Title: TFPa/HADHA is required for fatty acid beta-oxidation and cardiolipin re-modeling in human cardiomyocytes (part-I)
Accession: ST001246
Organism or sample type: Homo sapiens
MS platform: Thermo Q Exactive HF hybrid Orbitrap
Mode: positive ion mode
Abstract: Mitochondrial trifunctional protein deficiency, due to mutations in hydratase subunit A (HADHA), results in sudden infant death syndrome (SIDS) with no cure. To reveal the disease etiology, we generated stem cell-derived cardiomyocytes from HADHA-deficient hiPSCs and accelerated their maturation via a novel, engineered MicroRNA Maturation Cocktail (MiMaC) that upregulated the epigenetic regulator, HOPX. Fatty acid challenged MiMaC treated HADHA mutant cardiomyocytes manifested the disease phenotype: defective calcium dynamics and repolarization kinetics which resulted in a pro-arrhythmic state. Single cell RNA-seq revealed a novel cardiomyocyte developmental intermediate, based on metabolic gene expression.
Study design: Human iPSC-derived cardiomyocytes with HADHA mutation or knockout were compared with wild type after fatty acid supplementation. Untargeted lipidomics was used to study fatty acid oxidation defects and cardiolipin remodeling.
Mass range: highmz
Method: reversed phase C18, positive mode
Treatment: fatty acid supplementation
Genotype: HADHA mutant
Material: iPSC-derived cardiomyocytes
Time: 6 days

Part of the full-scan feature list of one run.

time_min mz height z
10.82 1729.530 3.8e4 1
10.84 1754.536 4.8e4 -
10.86 1698.514 5.7e4 1
10.86 1921.626 3.4e4 -
10.86 1816.635 4.9e4 -
10.87 1839.634 1.8e5 1
10.88 1866.653 1.7e5 -
10.88 1733.558 5.7e4 1
10.88 1875.620 3.4e4 -
10.88 1929.565 3.6e4 1
10.89 1867.656 1.2e5 1
10.89 1785.588 3.9e5 1
10.89 1813.614 3.1e5 -
10.89 1759.573 1.6e5 1
10.89 1865.650 1.2e5 -
10.90 1724.530 7.9e4 1
10.91 1896.619 4.2e5 1
10.91 1811.605 3.4e5 1
10.91 1776.563 1.4e5 1
10.91 1750.547 1.4e5 1
10.91 1806.560 1.3e5 1
10.91 1726.584 1.0e5 1
10.91 1780.541 9.5e4 1
10.91 1802.579 9.0e4 1
10.91 1832.589 8.8e4 1
10.91 1922.637 8.5e4 1
10.91 1891.665 5.7e4 1
10.91 1691.547 4.5e4 1
10.91 1265.064 4.1e4 1
10.91 1350.083 3.8e4 -
10.91 1717.558 3.7e4 1
10.91 1837.624 3.7e4 1
10.92 1747.579 4.1e4 1
10.93 1351.086 3.8e4 -
10.99 1300.193 5.2e4 1
11.00 1324.069 5.5e4 1
11.01 1572.433 8.4e4 1
11.02 1578.429 4.0e4 1
11.03 1576.431 1.1e5 1
11.06 1820.585 2.0e5 1
11.06 1846.601 1.8e5 1
11.06 1794.571 1.7e5 1
11.06 1873.623 1.5e5 -
11.06 1768.551 7.3e4 1
11.06 1804.596 4.9e4 -
11.06 1925.655 4.3e4 -
11.07 1899.642 8.8e4 -
11.07 1248.034 4.8e4 1
11.07 1777.572 4.1e4 -
11.07 1274.050 1.1e5 1
11.07 1841.645 3.5e4 1
11.08 1778.582 9.0e4 -
11.08 1808.589 6.8e4 1
11.08 1835.603 6.8e4 1
11.08 1790.625 5.9e4 -
11.08 1815.639 4.8e4 1
11.08 1782.572 3.4e4 1
11.08 1751.546 3.3e4 -
11.10 1692.523 3.2e5 1
11.10 1687.569 1.7e5 1
11.10 1786.542 1.4e5 -
11.10 1887.493 9.8e4 -
11.10 1839.571 9.2e4 -
11.10 1762.533 8.1e4 1
11.10 1778.565 7.1e4 -
11.10 1861.470 6.1e4 -
11.10 1890.488 5.8e4 -
11.10 1973.468 5.7e4 -
11.10 1834.602 5.4e4 -
11.10 1744.828 5.0e4 1
11.10 1734.511 4.7e4 1
11.10 1790.603 4.5e4 -
11.10 1948.444 4.0e4 -
11.10 1815.614 3.9e4 -
11.10 1829.529 2.4e5 1
11.10 1857.549 1.2e5 -
11.10 1802.495 1.0e5 1
11.10 1814.565 9.9e4 -
11.10 1913.506 8.8e4 1
11.10 1832.528 7.8e4 1
11.10 1777.489 3.5e4 -
11.11 1805.498 7.5e4 1
11.11 1998.475 3.7e4 -
11.11 1860.463 3.5e4 -
11.12 1820.664 3.1e5 -
11.12 1831.526 1.5e5 -
11.12 1812.556 1.3e5 1
11.12 1771.790 1.2e5 -
11.12 1760.531 1.1e5 1
11.12 1838.568 8.0e4 -
11.12 1840.575 7.6e4 1
11.12 1723.561 6.1e4 -
11.12 1770.849 5.9e4 1
11.12 1796.806 5.7e4 -
11.12 1797.872 5.7e4 -
11.12 1766.894 3.9e4 -
11.12 1859.553 3.6e4 -
11.12 1942.520 3.3e4 1
11.13 1769.633 3.5e5 -
11.13 1862.471 6.4e4 1
11.13 1869.675 4.9e4 1
11.13 1674.510 4.5e4 -
11.13 1974.461 4.1e4 -
11.13 1750.573 3.9e4 -
11.13 1696.570 3.9e4 -
11.13 1864.580 3.6e4 1
11.13 1797.727 3.6e4 -
11.13 1938.514 3.3e4 1
11.13 1843.661 1.9e5 1
11.13 1787.547 1.8e5 1
11.13 1828.522 1.8e5 -
11.13 1854.543 1.6e5 1
11.13 1888.489 9.7e4 1
11.13 1821.652 7.9e4 -
11.13 1880.563 7.4e4 1
11.13 1858.549 7.3e4 -
11.13 1886.480 6.8e4 -
11.13 1945.444 4.6e4 1
11.13 1908.578 3.7e4 -
11.13 1778.582 9.0e4 -
11.13 1912.504 6.0e4 -
11.13 1815.562 5.2e4 -
11.13 1891.489 3.7e4 -
11.14 1726.545 1.8e5 -
11.14 1700.530 1.0e5 1
11.14 1915.504 9.9e4 1
11.14 1971.464 5.0e4 1
11.14 1675.518 4.9e4 1
11.15 1302.072 5.4e4 1
11.15 1852.631 5.8e4 -
11.15 1728.552 1.4e5 1
11.15 1752.561 1.4e5 -
11.16 1779.583 1.1e5 -
11.16 1727.549 2.1e5 -
11.16 1753.566 1.7e5 1
11.16 1300.065 1.2e5 1
11.16 1804.600 5.2e4 1
11.17 1563.409 6.6e4 1
11.17 1326.080 3.7e4 1
11.18 1588.421 1.1e5 1
11.18 1562.405 5.4e4 -
11.18 1614.436 1.3e5 1
11.20 1354.238 4.8e4 1
11.21 1401.314 9.2e4 1
11.21 1406.269 2.2e5 1
11.21 1328.222 6.3e4 1
11.21 1375.299 2.4e5 1
11.21 1640.452 7.9e4 1
11.21 1410.301 5.5e4 1
11.23 1668.476 5.3e4 -
11.24 1546.410 2.1e5 -
11.24 1875.640 1.9e5 -
11.24 1520.395 1.4e5 1
11.24 1548.417 1.3e5 1
11.24 1572.427 1.3e5 1
11.24 1646.448 1.0e5 1
11.24 1666.466 6.1e4 1
11.24 1702.549 5.9e4 1
11.25 1728.563 1.2e5 1
11.25 1547.414 2.4e5 -
11.25 1807.614 2.8e5 -
11.25 1754.579 2.3e5 1
11.25 1901.656 1.8e5 1
11.25 1874.637 1.4e5 -
11.25 1876.643 1.2e5 1
11.25 1757.590 8.0e4 -
11.25 1926.669 7.0e4 1
11.25 1656.586 4.9e4 -
11.25 1775.640 3.6e4 1
11.26 1780.595 3.1e5 1
11.26 1896.700 4.1e4 1
11.26 1806.611 2.3e5 -
11.26 1660.537 2.2e5 1
11.26 1686.553 2.0e5 -
11.26 1808.617 1.9e5 1
11.26 1756.586 1.8e5 -
11.26 1688.563 1.4e5 -
11.26 1900.652 1.4e5 -
11.26 1634.522 1.2e5 1
11.26 1712.568 9.5e4 -
11.26 1714.575 6.2e4 1
11.26 1232.041 4.2e4 1
11.26 1655.582 4.0e4 -
11.26 1681.598 3.7e4 1
11.26 1657.590 3.4e4 1
11.27 1687.557 2.5e5 -
11.27 1713.572 1.1e5 -
11.27 1832.626 8.8e4 1
11.27 1689.572 5.4e4 1
11.27 1784.609 4.9e4 -
11.27 1352.100 3.9e4 -
11.27 1802.661 3.4e4 -
11.34 1213.842 5.7e4 2
11.34 1213.344 7.1e4 -
11.43 1834.646 3.8e4 1
11.44 1809.633 5.4e4 1
11.45 1721.469 1.2e5 1
11.45 1329.102 6.9e4 1
11.45 1720.468 6.8e4 -
11.45 1808.629 5.0e4 -
